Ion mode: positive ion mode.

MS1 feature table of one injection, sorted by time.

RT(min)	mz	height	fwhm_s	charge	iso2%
14.75	968.539	3.5e1	10	-	-
14.75	1025.470	2.4e1	3	-	-
14.76	269.082	2.8e1	5	-	-
14.76	949.536	2.1e1	9	-	-
14.76	743.436	8.0e1	6	1	-
14.76	182.962	3.5e1	5	-	-
14.76	450.267	2.9e1	6	-	-
14.76	304.976	2.6e1	10	-	-
14.76	606.588	2.0e1	4	-	-
14.76	538.195	1.9e1	5	-	-
14.77	639.119	4.4e1	12	-	-
14.77	754.517	2.5e1	4	-	-
14.78	530.393	5.6e1	3	-	-
14.78	383.178	3.7e1	5	-	-
14.78	512.235	2.8e1	5	-	-
14.78	540.540	2.0e1	5	-	-
14.79	607.177	2.0e1	9	-	-
14.79	496.489	1.8e1	12	-	-
14.80	674.437	4.7e1	3	-	-
14.80	634.628	2.5e1	7	-	-
14.80	534.513	2.3e1	6	-	-
14.80	594.602	2.3e1	4	-	-
14.81	509.422	4.5e1	4	-	-
14.81	564.550	3.3e1	8	-	-
14.81	466.428	1.9e1	3	-	-
14.82	314.280	7.1e1	11	-	-
14.82	705.391	2.8e1	4	-	-
14.82	639.396	2.6e1	4	-	-
14.82	622.628	1.9e1	5	-	-
14.82	449.264	6.4e1	22	-	-
14.83	641.113	3.1e1	6	1	-
14.83	548.526	2.6e1	7	-	-
14.83	538.531	2.4e1	8	-	-
14.83	620.614	2.4e1	7	2	-
14.83	636.631	1.9e1	8	-	-
14.84	520.493	2.7e1	4	-	-
14.84	524.518	2.2e1	3	-	-
14.84	600.413	2.0e1	3	-	-
14.84	1011.516	1.8e1	5	-	-
14.85	527.239	3.4e1	8	-	-
14.85	590.552	2.4e1	4	-	-
14.85	486.285	2.0e1	5	-	-
14.86	223.991	2.7e1	8	-	-
14.86	560.517	2.7e1	10	-	-
14.86	482.472	2.1e1	8	-	-
14.87	184.987	7.4e1	13	-	-
14.87	687.132	2.8e1	9	-	-
14.87	566.566	2.6e1	13	-	-
14.87	562.538	2.6e1	5	-	-
14.87	494.468	2.4e1	11	-	-
14.87	550.531	2.4e1	8	-	-
14.87	664.665	2.0e1	4	-	-
14.87	621.620	1.9e1	3	-	-
14.87	633.414	2.3e1	11	-	-
14.87	602.561	1.9e1	3	-	-
14.88	767.464	3.0e1	3	-	-
14.88	660.642	1.9e1	9	-	-
14.89	508.265	5.1e1	7	-	-
14.89	145.956	2.9e1	7	-	-
14.89	607.595	2.1e1	4	-	-
14.89	646.628	2.0e1	15	-	-
14.89	618.425	1.8e1	5	-	-
14.90	245.881	4.1e1	9	-	-
14.90	1023.452	2.6e1	5	-	-
14.90	602.572	2.2e1	5	-	-
14.91	449.258	5.3e1	7	-	-
14.91	1023.472	2.6e1	3	-	-
14.91	643.124	2.3e1	6	-	-
14.91	641.133	2.0e1	5	-	-
14.92	291.613	1.9e1	9	-	-
14.92	1025.469	1.9e1	5	1	-
14.93	302.977	6.9e1	41	-	-
14.93	542.206	4.6e1	8	-	-
14.93	536.508	3.1e1	6	1	-
14.93	506.478	2.5e1	6	-	-
14.93	483.268	2.4e1	6	-	-
14.93	676.679	2.1e1	3	-	-
14.93	638.645	1.9e1	2	-	-
14.93	647.425	1.9e1	6	-	-
14.93	284.910	3.5e1	13	-	-
14.93	142.992	2.6e1	8	-	-
14.93	576.556	2.1e1	4	-	-
14.94	540.192	4.7e1	9	-	-
14.94	624.645	3.1e1	8	-	-
14.94	592.583	2.8e1	6	-	-
14.94	576.548	2.4e1	7	-	-
14.94	506.469	2.3e1	3	-	-
14.95	534.504	3.2e1	8	-	-
14.95	509.270	2.7e1	7	-	-
14.95	512.510	2.7e1	5	-	-
14.95	582.597	2.3e1	5	-	-
14.95	546.510	2.0e1	6	-	-
14.96	564.555	3.8e1	10	-	-
14.96	520.481	3.4e1	8	-	-
14.96	138.978	1.9e1	10	-	-
14.97	588.544	2.2e1	8	-	-
14.98	617.421	4.5e1	13	-	-
14.98	529.250	4.1e1	5	-	-
14.98	642.478	2.6e1	10	-	-
14.98	482.469	2.3e1	4	-	-
14.98	639.394	7.9e1	4	1	-
14.98	616.415	5.8e1	8	-	-
14.98	648.628	2.9e1	9	-	-
14.98	644.612	2.8e1	5	-	-
14.98	554.562	2.6e1	5	-	-
14.98	689.400	2.5e1	6	-	-
14.98	687.124	2.2e1	4	-	-
14.98	607.600	1.9e1	3	-	-
14.98	518.457	1.9e1	4	-	-
14.99	282.277	7.4e1	7	-	-
14.99	639.403	6.5e1	5	-	-
14.99	543.201	6.1e1	28	-	-
14.99	615.403	4.9e1	10	-	-
14.99	655.398	4.2e1	5	-	-
14.99	526.522	3.1e1	5	-	-
14.99	969.569	2.5e1	6	-	-
14.99	664.672	2.1e1	9	-	-
14.99	286.910	2.1e1	7	-	-
14.99	405.154	1.8e1	5	-	-
15.00	281.247	4.7e1	3	-	-
15.00	969.555	2.3e1	6	-	-
15.00	824.559	2.1e1	6	-	-
15.00	565.554	1.9e1	8	-	-
15.01	533.427	5.7e1	4	-	-
15.01	713.485	4.8e1	6	-	-
15.01	578.564	3.5e1	8	-	-
15.01	335.163	3.2e1	4	-	-
15.01	509.287	2.7e1	5	-	-
15.01	733.465	2.5e1	5	-	-
15.01	646.617	2.3e1	3	-	-
15.01	989.544	2.0e1	5	-	-
15.01	662.652	2.0e1	6	-	-
15.02	182.964	5.8e1	6	-	-
15.02	536.519	3.7e1	13	-	-
15.02	594.590	3.3e1	13	-	-
15.02	618.591	3.1e1	4	-	-
15.02	636.641	2.5e1	6	-	-
15.02	559.378	2.5e1	3	-	-
15.02	581.587	2.3e1	7	-	-
15.03	336.328	5.2e1	8	-	-
15.03	496.481	3.0e1	12	-	-
15.03	634.629	2.7e1	4	-	-
15.04	245.881	4.1e1	7	-	-
15.04	554.430	3.0e1	10	-	-
15.04	714.482	2.6e1	5	-	-
15.04	283.277	1.9e1	4	-	-
15.04	598.451	3.3e1	4	-	-
15.04	603.411	2.9e1	6	-	-
15.05	588.556	3.2e1	5	-	-
15.05	582.230	2.2e1	3	-	-
15.05	506.460	2.2e1	2	-	-
15.05	609.607	2.0e1	15	-	-
15.05	621.617	1.9e1	7	-	-
15.05	567.568	1.8e1	7	-	-
15.06	485.287	5.3e1	13	-	-
15.06	616.407	4.3e1	9	-	-
15.06	544.201	1.9e1	9	-	-
15.06	537.526	1.8e1	8	-	-
15.07	142.989	4.1e1	8	-	-
15.07	580.213	2.7e1	8	-	-
15.07	498.502	2.4e1	7	-	-
15.07	572.519	1.8e1	6	-	-
15.08	140.995	7.9e1	16	-	-
15.08	145.958	4.8e1	7	-	-
15.08	522.501	4.1e1	13	-	-
15.08	551.439	3.8e1	5	-	-
15.08	566.571	3.6e1	5	-	-
15.08	662.649	2.9e1	5	-	-
15.08	676.672	2.8e1	4	-	-
15.08	482.466	2.6e1	6	-	-
15.09	533.419	6.5e1	4	-	-
15.09	552.554	4.0e1	5	-	-
15.09	510.503	3.2e1	11	-	-
15.09	532.491	2.3e1	5	-	-
15.09	714.494	2.3e1	4	-	-
15.09	313.903	1.8e1	5	-	-
15.09	467.271	6.8e1	8	-	-
15.09	594.602	4.2e1	6	-	-
15.09	508.490	3.1e1	3	-	-
15.09	615.406	2.8e1	7	-	-
15.09	117.961	2.7e1	31	-	-
15.09	600.554	2.1e1	3	-	-
15.09	609.187	2.0e1	5	-	-
15.10	243.886	8.7e1	51	1	-
15.10	524.515	4.6e1	12	-	-
15.10	975.566	3.9e1	7	1	-
15.10	284.914	3.4e1	7	-	-
15.10	976.548	2.8e1	4	-	-
15.10	304.972	2.5e1	12	-	-
15.10	690.692	1.9e1	2	-	-
15.11	733.448	3.9e1	5	1	-
15.11	311.256	2.8e1	6	-	-
15.11	559.374	2.8e1	6	-	-
15.11	624.636	2.4e1	8	-	-
15.11	453.785	2.2e1	4	-	-
15.12	515.366	3.8e1	4	-	-
15.12	512.519	2.8e1	9	-	-
15.12	304.978	2.7e1	8	-	-
15.12	633.427	2.2e1	3	-	-
15.13	548.518	4.3e1	10	-	-
